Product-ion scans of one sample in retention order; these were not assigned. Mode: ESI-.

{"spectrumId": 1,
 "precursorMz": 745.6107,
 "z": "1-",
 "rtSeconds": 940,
 "productMz": [60.938,234.967,314.136,702.322,702.439],
 "i": [100,29,34,53,48]}

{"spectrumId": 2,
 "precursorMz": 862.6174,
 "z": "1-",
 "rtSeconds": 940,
 "productMz": [60.934,193.008,213.015,347.011,367.018,387.024,405.016,407.032,425.022,434.026,435.022,475.036,580.051,629.037,649.060,650.055,682.049],
 "i": [3,10,100,15,20,12,6,5,3,9,30,4,6,6,4,6,4]}

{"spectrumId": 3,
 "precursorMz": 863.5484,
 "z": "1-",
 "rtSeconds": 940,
 "productMz": [85.866,140.973,213.014,218.966,655.089,832.443],
 "i": [25,24,62,100,27,29]}

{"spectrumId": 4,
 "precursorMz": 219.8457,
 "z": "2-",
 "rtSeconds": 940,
 "productMz": [129.866,143.898,158.885,159.894,160.842,161.857,166.867,184.877,187.888,201.835,201.879,202.888,219.846],
 "i": [2,1,1,2,21,1,1,1,1,2,1,2,100]}

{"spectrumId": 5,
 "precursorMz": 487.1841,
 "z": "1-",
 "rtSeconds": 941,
 "productMz": [67.036,73.040,85.040,173.058,215.969,234.886,259.107,426.990,487.183],
 "i": [3,72,10,9,40,3,100,6,66]}

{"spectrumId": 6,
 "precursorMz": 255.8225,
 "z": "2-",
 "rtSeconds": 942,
 "productMz": [219.845],
 "i": [100]}

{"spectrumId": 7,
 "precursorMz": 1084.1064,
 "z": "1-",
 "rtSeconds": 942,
 "productMz": [186.917,192.009,301.704,324.940,657.926,795.196,1084.091],
 "i": [23,26,51,23,23,30,100]}

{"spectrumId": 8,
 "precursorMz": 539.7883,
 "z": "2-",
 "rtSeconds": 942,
 "productMz": [60.849,63.860,77.217,102.948,118.943,146.938,162.934,174.878,178.487,187.942,190.928,215.314,218.869,231.932,235.926,236.879,280.869,301.707,351.114,352.857,425.049,520.019],
 "i": [20,7,8,17,12,50,9,19,7,22,21,100,19,9,12,15,18,10,8,8,8,8]}

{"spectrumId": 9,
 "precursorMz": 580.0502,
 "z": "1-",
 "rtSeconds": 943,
 "productMz": [60.935,60.938,75.971,160.843,367.035,375.345,491.044,559.034,560.043,580.051],
 "i": [1,2,1,1,8,1,2,2,1,100]}

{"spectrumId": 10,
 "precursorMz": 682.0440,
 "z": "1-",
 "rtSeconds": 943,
 "productMz": [83.971,94.972,143.011,158.935,190.863,213.015,219.089,219.114,229.009,239.013,453.035,517.465,649.031,650.060,682.040],
 "i": [4,4,19,4,4,43,11,9,7,6,100,5,4,7,41]}

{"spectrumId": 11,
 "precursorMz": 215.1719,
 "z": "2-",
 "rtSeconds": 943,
 "productMz": [60.582,115.237,116.995,122.893,125.873,126.880,127.869,128.995,153.128,157.863,159.043,164.996,166.992,170.871,170.946,171.102,175.000,182.860,194.987,195.007,197.118,219.099],
 "i": [3,2,3,4,100,7,2,6,4,30,6,3,16,3,3,3,3,24,25,7,5,10]}

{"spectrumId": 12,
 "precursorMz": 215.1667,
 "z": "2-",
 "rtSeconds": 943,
 "productMz": [60.583,72.238,78.918,116.995,122.894,125.872,126.880,127.870,128.996,142.876,153.128,157.863,159.043,166.993,167.009,170.870,182.860,194.988,195.007,197.118,215.165,219.088],
 "i": [3,3,3,4,4,100,7,3,8,3,5,23,5,16,3,5,22,28,6,5,4,7]}

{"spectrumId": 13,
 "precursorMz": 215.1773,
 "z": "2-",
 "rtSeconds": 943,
 "productMz": [60.582,73.282,84.678,106.430,116.995,122.894,125.872,126.880,127.870,128.995,153.128,157.863,159.043,166.992,167.008,170.871,170.943,182.860,194.987,195.007,197.119,219.095],
 "i": [3,3,2,2,4,2,100,6,2,6,3,31,6,18,3,6,2,26,28,8,4,7]}

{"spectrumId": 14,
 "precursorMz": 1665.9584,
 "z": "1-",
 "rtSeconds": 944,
 "productMz": [118.652,140.536,192.867,218.024,218.050,312.112,360.468,856.255,951.693],
 "i": [25,24,21,47,100,23,27,26,25]}

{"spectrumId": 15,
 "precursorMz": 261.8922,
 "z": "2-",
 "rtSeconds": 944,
 "productMz": [60.642,99.925,153.868,160.842,162.838,184.876,201.834,202.887,210.892,217.482,217.508,219.846,220.853,223.839,224.908,225.798,225.837,228.903,242.919,243.809,246.870,261.893],
 "i": [4,10,11,78,5,4,3,6,9,3,8,100,8,24,8,12,3,21,19,13,37,47]}

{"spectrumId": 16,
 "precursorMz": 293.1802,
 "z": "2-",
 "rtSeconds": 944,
 "productMz": [60.650,92.995,96.959,118.922,193.159,217.369,233.004,242.986,244.983,249.186,250.944,252.988,272.995,293.180,294.857],
 "i": [1,1,47,1,1,6,1,1,1,1,1,5,4,100,1]}

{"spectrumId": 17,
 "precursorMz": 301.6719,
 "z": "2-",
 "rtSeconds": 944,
 "productMz": [60.575,60.578,61.665,61.987,85.907,99.925,219.353,219.378,221.843,223.840,228.905,232.985,240.989,248.867,250.864,257.069,260.998,262.882,263.890,264.881,265.886,280.986],
 "i": [9,5,5,9,6,7,16,11,36,26,6,6,9,12,13,6,7,26,100,8,50,14]}

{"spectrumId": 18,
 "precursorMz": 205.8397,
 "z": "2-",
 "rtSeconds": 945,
 "productMz": [125.873,157.863,160.842,161.850,162.893,164.895,205.841],
 "i": [100,24,28,25,4,4,4]}

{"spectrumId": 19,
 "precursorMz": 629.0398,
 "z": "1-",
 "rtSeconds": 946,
 "productMz": [84.982,111.022,119.988,150.159,218.114,488.254,530.695,606.886,629.040],
 "i": [2,2,2,2,8,2,2,2,100]}

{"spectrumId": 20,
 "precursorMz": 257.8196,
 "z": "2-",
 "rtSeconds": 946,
 "productMz": [203.832,219.101,219.846,221.843,257.819],
 "i": [2,3,47,100,3]}

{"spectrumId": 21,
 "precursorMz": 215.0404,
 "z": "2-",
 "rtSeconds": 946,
 "productMz": [60.582,64.171,85.131,116.994,125.872,126.880,128.995,147.005,153.128,157.862,159.042,166.993,167.008,169.550,171.103,182.859,186.998,194.987,195.007,195.025,197.117,219.111],
 "i": [5,3,3,7,100,7,10,4,9,27,7,21,4,4,4,35,3,37,7,3,4,13]}

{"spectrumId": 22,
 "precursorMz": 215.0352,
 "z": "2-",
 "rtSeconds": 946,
 "productMz": [59.013,59.235,60.077,60.582,99.925,116.995,122.894,125.873,126.881,128.995,153.128,157.863,159.043,166.992,171.102,182.860,186.898,194.987,195.007,197.118,215.032,219.100],
 "i": [3,3,3,5,4,5,4,100,8,10,5,27,7,22,5,37,3,30,8,7,6,14]}

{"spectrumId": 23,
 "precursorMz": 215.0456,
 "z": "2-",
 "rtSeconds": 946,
 "productMz": [60.582,67.832,116.995,122.894,125.873,126.881,128.995,153.128,157.863,159.042,166.992,171.102,182.860,186.899,194.988,195.007,219.089],
 "i": [5,3,7,3,100,6,10,8,25,10,21,4,32,3,39,8,15]}

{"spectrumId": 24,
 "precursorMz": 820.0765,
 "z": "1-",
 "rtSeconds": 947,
 "productMz": [162.975,215.747,215.771,548.749,779.824,820.068],
 "i": [11,13,100,9,14,53]}

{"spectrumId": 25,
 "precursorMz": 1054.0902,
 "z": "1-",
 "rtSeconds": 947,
 "productMz": [104.854,153.889,269.241,416.452,702.019,703.491,797.209,1054.090],
 "i": [12,15,14,14,17,12,16,100]}

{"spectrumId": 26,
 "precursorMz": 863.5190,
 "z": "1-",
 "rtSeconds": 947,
 "productMz": [213.015,300.143,399.424,435.027,539.278,723.104],
 "i": [100,49,58,65,64,51]}

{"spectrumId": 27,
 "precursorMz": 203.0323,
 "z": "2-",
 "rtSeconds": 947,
 "productMz": [99.925,116.995,123.877,159.042,159.893,160.046,160.892,161.894,165.836,166.833,182.988,203.032,221.843],
 "i": [4,2,4,100,2,4,82,20,5,14,3,35,2]}

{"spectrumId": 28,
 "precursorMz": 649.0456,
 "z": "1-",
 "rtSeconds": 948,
 "productMz": [88.087,213.014,252.920,330.998,347.013,382.133,382.922,410.753,435.023,470.661,596.806,629.036,649.046],
 "i": [1,4,1,1,3,1,1,1,18,1,2,3,100]}

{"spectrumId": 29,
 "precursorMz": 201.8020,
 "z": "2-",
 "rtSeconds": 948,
 "productMz": [141.867,158.892,159.893,164.836,166.833,201.802,219.846],
 "i": [2,2,41,100,32,87,3]}

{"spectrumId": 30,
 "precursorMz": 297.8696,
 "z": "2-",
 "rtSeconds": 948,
 "productMz": [112.985,125.872,134.894,210.893,218.923,219.845,224.909,228.904,242.920,246.870,260.885,261.893,297.871],
 "i": [2,2,4,3,6,45,2,4,3,21,31,100,3]}

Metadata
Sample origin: Danio rerio
MS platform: Thermo Q Exactive HF-X Orbitrap
This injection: material: muscle; time: 4 weeks; genotype: tango2 mutant; method: reversed phase C18, positive/negative switching, lipidomics; chromatography: Reversed phase; ACQUITY UPLC BEH C18 (100 x 2.1mm,1.7um)
Dataset: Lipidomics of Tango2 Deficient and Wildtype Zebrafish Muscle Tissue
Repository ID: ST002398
